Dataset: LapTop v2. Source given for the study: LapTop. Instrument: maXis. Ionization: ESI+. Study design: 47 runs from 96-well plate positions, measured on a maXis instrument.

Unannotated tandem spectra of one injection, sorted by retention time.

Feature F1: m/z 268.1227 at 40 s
232.1069 11; 181.9879 11; 173.0048 11; 143.0081 11; 136.0634 100;
120.0395 10; 119.0348 33; 97.0286 11; 95.0545 12; 94.0374 12

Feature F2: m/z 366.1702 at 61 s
349.1964 59; 323.0698 56; 307.0274 51; 233.1108 54; 219.0523 51;
183.1033 100; 181.0823 69; 137.0246 59; 106.0373 64; 57.9706 53

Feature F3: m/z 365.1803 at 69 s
325.2556 53; 290.9945 55; 290.1200 57; 246.8922 54; 231.2563 55;
207.0597 100; 200.8672 52; 183.1015 87; 169.0209 52; 161.0106 60

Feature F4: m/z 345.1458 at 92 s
184.1074 19; 183.0997 100; 168.9951 12; 164.9813 12; 158.1044 16;
154.0586 22; 139.0421 18; 111.0444 12; 105.0313 17; 58.9177 11

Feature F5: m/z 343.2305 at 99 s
223.0982 13; 184.1028 14; 183.0992 100; 182.0899 7; 178.9878 7;
176.9821 8; 165.0849 13; 163.0767 7; 161.0435 8; 105.0363 7

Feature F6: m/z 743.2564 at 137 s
445.0683 7; 414.1351 7; 413.1392 8; 384.2400 8; 384.1062 14;
383.0958 100; 274.0735 7; 186.0522 8; 185.0423 28; 147.0119 6

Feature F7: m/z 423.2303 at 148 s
226.1130 17; 225.1102 100; 224.0959 23; 223.0934 82; 207.0919 14;
205.0830 15; 147.0444 23; 139.0399 40; 123.0436 28; 119.0512 16

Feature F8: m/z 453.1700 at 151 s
291.0846 30; 267.1518 16; 255.1207 24; 253.1018 13; 251.1260 100;
223.0933 20; 211.0867 16; 207.0634 20; 139.0409 23; 123.0431 15

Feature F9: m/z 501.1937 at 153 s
411.1472 56; 317.1165 65; 315.1387 71; 299.1522 100; 284.1596 54;
283.1491 69; 181.0825 58; 163.0790 63; 159.0763 55; 103.9428 56

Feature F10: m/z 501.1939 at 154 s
299.1506 44; 298.1381 55; 297.1439 48; 285.1649 59; 283.1574 58;
267.1207 53; 251.1287 52; 137.0586 100; 133.0227 42; 95.0488 44

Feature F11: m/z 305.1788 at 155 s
181.0674 36; 153.0634 18; 141.0722 14; 138.0631 15; 137.0595 100;
123.0424 18; 122.0372 53; 105.0711 10; 101.8731 11; 94.0409 22

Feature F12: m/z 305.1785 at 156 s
242.0926 21; 197.0611 18; 181.0632 23; 153.0672 25; 152.0627 43;
138.0673 39; 137.0598 100; 123.0390 24; 122.0359 56; 95.0438 20

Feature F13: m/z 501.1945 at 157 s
283.1500 92; 267.1608 80; 241.1347 80; 228.1582 64; 183.0643 84;
182.0712 69; 181.0501 78; 165.0622 100; 139.0379 77; 137.0560 75

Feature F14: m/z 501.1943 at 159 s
317.0823 100; 297.1218 49; 285.1661 58; 283.1550 55; 281.1554 42;
268.1546 42; 267.1207 45; 207.0531 51; 161.0653 56; 139.0368 78

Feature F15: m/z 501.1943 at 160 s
471.1165 71; 317.0879 52; 284.1582 51; 283.1485 100; 281.1353 66;
267.1178 83; 261.1095 51; 139.0403 57; 137.0569 52; 96.8760 53

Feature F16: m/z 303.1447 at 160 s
198.0629 10; 181.0643 22; 169.0661 14; 153.0696 19; 152.0636 11;
141.0695 12; 138.0634 22; 137.0599 93; 122.0368 100; 94.0425 28

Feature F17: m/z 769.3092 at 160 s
292.0913 11; 291.0863 68; 207.0635 12; 185.0806 43; 169.0483 12;
165.0565 31; 161.0624 14; 147.0441 38; 139.0387 100; 123.0432 54

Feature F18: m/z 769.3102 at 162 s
291.0859 68; 207.0656 23; 185.0803 36; 181.0508 8; 165.0558 15;
161.0587 10; 147.0441 15; 140.0400 7; 139.0393 100; 123.0430 47

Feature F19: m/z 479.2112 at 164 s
209.0813 56; 197.0811 53; 194.0558 100; 185.0794 61; 183.0660 48;
182.0584 74; 178.0613 51; 167.0704 48; 154.0640 48; 153.0561 52

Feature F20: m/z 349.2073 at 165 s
186.0794 11; 185.0811 84; 155.0656 7; 154.0619 62; 153.0539 100;
139.0398 29; 127.0381 10; 125.0596 59; 110.0366 14; 95.0137 9

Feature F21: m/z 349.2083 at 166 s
185.0809 98; 170.0575 19; 155.0642 17; 154.0630 55; 153.0544 100;
139.0390 31; 127.0383 18; 125.0598 86; 111.0441 17; 110.0356 18

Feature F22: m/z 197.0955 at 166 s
151.0392 100; 149.0563 20; 140.0425 15; 127.0523 12; 123.0437 15;
116.0643 13; 110.1432 13; 108.0211 21; 97.0291 12; 91.0524 11

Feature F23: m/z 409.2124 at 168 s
391.2038 54; 278.1620 100; 209.0784 77; 206.1216 51; 193.0453 60;
166.1175 54; 161.0638 54; 143.0795 51; 136.0595 85; 95.0565 51

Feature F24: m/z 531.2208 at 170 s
529.2977 76; 375.1228 87; 307.1151 88; 296.6908 74; 293.0984 100;
277.1037 75; 265.1577 86; 133.1121 84; 129.9807 87; 118.0868 82

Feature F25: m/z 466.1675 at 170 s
295.1154 21; 283.1511 64; 281.1346 39; 279.1198 26; 267.1238 20;
265.1398 38; 251.1278 94; 209.1036 21; 181.0498 100; 124.0377 21

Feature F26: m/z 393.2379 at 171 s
338.1706 29; 275.1181 29; 249.0656 32; 234.0865 29; 225.1077 38;
167.0696 100; 151.0404 60; 123.0421 33; 91.0590 35; 55.9937 32

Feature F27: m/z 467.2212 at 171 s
284.1573 43; 283.1515 100; 281.1378 50; 279.1150 24; 268.1223 24;
184.0726 27; 181.0478 45; 139.0398 26; 124.0403 21; 123.0446 28

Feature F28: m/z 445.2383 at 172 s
265.1446 100; 229.1234 33; 193.0884 59; 175.0780 39; 159.1152 30;
159.0795 26; 147.0800 26; 133.0642 32; 119.0845 27; 111.0423 27

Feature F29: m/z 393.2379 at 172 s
299.1344 43; 215.1770 44; 176.0640 55; 169.1166 43; 167.0687 100;
163.0128 46; 161.0624 48; 151.0389 63; 149.0252 87; 129.0697 46

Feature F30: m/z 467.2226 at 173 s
465.2976 26; 284.1481 26; 283.1515 100; 281.1368 54; 279.1217 25;
267.1548 26; 265.1397 46; 193.0893 24; 139.0361 24; 123.0438 25

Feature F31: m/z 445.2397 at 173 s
265.1425 100; 247.1337 23; 229.1215 22; 189.0909 23; 187.1112 26;
175.0742 28; 172.0885 25; 159.0822 23; 147.0812 22; 145.1017 21

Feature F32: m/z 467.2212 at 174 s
283.1509 100; 282.1344 28; 281.1347 74; 279.1221 25; 267.1538 31;
265.1565 33; 251.1225 27; 189.0514 24; 181.0479 36; 151.0366 31

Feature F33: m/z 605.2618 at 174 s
342.1570 41; 324.0232 40; 323.1528 100; 321.1267 53; 293.1288 50;
283.1461 55; 267.1549 56; 234.0862 40; 193.0848 40; 181.0473 65

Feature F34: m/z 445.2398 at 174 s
266.1456 22; 265.1412 100; 199.1122 27; 194.0879 21; 193.0865 28;
187.1122 33; 175.0742 50; 172.0894 24; 159.1175 21; 147.0818 39

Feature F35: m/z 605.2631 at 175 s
603.2263 59; 443.1644 100; 381.1675 45; 321.1357 70; 285.1559 63;
283.1480 53; 283.1078 53; 265.1391 55; 249.1071 55; 135.0440 46

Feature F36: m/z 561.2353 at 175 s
401.1397 59; 400.1389 50; 399.1404 63; 312.1032 59; 299.0898 49;
297.1671 75; 283.1505 100; 281.1234 71; 181.0905 49; 118.0976 51

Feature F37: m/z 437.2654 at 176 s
347.8268 44; 337.1109 40; 253.1070 53; 251.1203 100; 249.1035 78;
209.0707 60; 204.1187 42; 193.0176 40; 181.0590 76; 181.0448 61

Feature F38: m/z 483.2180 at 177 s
481.2614 100; 299.1481 29; 297.1640 47; 283.1560 62; 281.1357 40;
267.1477 36; 265.1027 30; 209.0771 33; 193.0607 37; 137.0571 79

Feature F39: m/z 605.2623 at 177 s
365.1359 98; 336.0677 50; 293.0975 100; 265.1406 65; 259.0560 54;
205.0764 49; 169.0521 71; 167.0723 81; 159.0772 50; 121.0637 85

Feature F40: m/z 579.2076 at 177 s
323.1417 62; 297.1606 65; 283.1532 71; 281.1364 71; 265.1426 73;
249.1089 74; 219.0602 58; 205.0879 56; 181.0485 93; 167.0710 100

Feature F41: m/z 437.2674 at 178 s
270.1077 42; 251.1231 78; 221.0808 40; 181.0468 100; 147.0432 56;
139.0405 72; 138.9799 34; 137.0608 71; 136.0626 44; 123.0462 35

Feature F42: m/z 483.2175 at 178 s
481.2593 100; 297.1571 31; 297.1168 28; 283.1524 61; 281.1385 45;
267.1508 55; 239.1270 33; 225.1115 30; 211.0746 30; 137.0602 33

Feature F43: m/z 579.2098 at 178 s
321.1239 45; 297.1655 56; 287.0514 42; 265.1471 48; 205.0886 43;
193.0866 42; 173.0604 71; 168.0751 68; 167.0676 100; 167.0336 41

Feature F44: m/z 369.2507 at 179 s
367.2068 86; 367.1701 100; 351.2126 61; 309.1602 62; 268.8085 44;
206.0723 52; 181.0476 52; 150.0644 43; 116.9937 47; 79.9012 48

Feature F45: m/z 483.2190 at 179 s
481.2600 100; 339.1789 24; 283.1547 31; 281.1362 33; 266.0929 20;
265.0858 25; 225.1027 40; 194.0697 32; 183.0810 23; 137.0584 96

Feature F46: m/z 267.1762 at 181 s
204.0748 43; 170.0706 52; 161.0582 48; 159.0798 57; 141.0697 56;
131.0478 59; 129.0697 62; 128.0616 100; 116.0613 52; 115.0528 83

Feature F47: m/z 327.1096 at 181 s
189.0560 30; 176.0468 25; 175.0376 89; 173.0578 26; 169.1037 20;
147.0439 100; 123.0454 23; 107.0485 38; 107.0184 19; 91.0518 22

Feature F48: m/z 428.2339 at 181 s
410.1967 14; 245.1399 15; 233.1155 18; 207.0954 14; 185.0788 14;
184.0745 100; 173.0974 14; 167.1055 18; 124.9993 14; 98.9844 14

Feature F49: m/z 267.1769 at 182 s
203.0731 45; 175.0741 48; 173.0576 44; 171.0447 46; 161.0574 44;
141.0706 42; 129.0705 78; 128.0625 100; 117.0691 47; 115.0547 87

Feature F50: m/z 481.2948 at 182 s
297.1141 39; 285.1128 59; 281.1291 44; 267.1574 76; 239.1266 47;
207.1032 41; 194.0716 42; 184.0744 41; 151.0391 49; 137.0596 100

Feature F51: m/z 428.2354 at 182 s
251.1225 12; 233.1203 9; 219.1038 9; 185.0789 10; 184.0733 100;
171.0949 10; 144.0573 9; 125.0017 29; 121.1009 9; 104.1063 19

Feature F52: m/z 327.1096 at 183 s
325.1649 34; 279.1005 21; 205.0481 20; 182.0793 18; 176.0428 41;
175.0394 100; 147.0434 61; 123.0440 17; 119.0519 22; 107.0498 17

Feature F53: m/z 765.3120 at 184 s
621.1962 60; 603.1984 43; 521.2060 43; 441.1432 82; 406.2065 45;
381.1993 43; 365.1574 47; 249.1126 100; 181.0476 47; 175.0363 62

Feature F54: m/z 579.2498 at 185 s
417.1539 11; 387.1449 25; 335.1508 11; 235.0953 11; 233.0796 13;
205.0848 13; 181.0496 40; 173.0591 44; 168.0738 10; 167.0706 100

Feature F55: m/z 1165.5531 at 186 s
417.1535 3; 267.1226 13; 251.1230 4; 250.1160 16; 249.1120 100;
233.1167 2

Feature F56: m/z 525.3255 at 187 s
351.1660 46; 283.1482 54; 281.1340 53; 267.1557 57; 249.1072 49;
181.0484 66; 170.0735 46; 151.0385 100; 149.0600 50; 123.0473 59

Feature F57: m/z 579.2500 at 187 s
418.1540 16; 417.1539 22; 387.1427 11; 323.1489 8; 229.0141 11;
181.0492 33; 173.0608 23; 168.0754 11; 167.0701 100; 145.0659 13

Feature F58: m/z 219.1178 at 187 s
201.0914 42; 186.0661 43; 174.0677 100; 158.0705 42; 145.0666 45;
131.0491 61; 129.0688 39; 116.0617 75; 115.0764 41; 115.0537 82

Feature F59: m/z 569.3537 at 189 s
325.1989 66; 323.1467 97; 311.1879 35; 291.1186 28; 267.1542 40;
249.0341 28; 244.0292 31; 221.0801 31; 205.0493 37; 181.0499 100

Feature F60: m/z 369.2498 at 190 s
367.2066 100; 367.1794 57; 351.2159 41; 251.1159 21; 213.0499 19;
181.0635 40; 181.0422 28; 145.0988 21; 123.0443 28; 59.9294 20
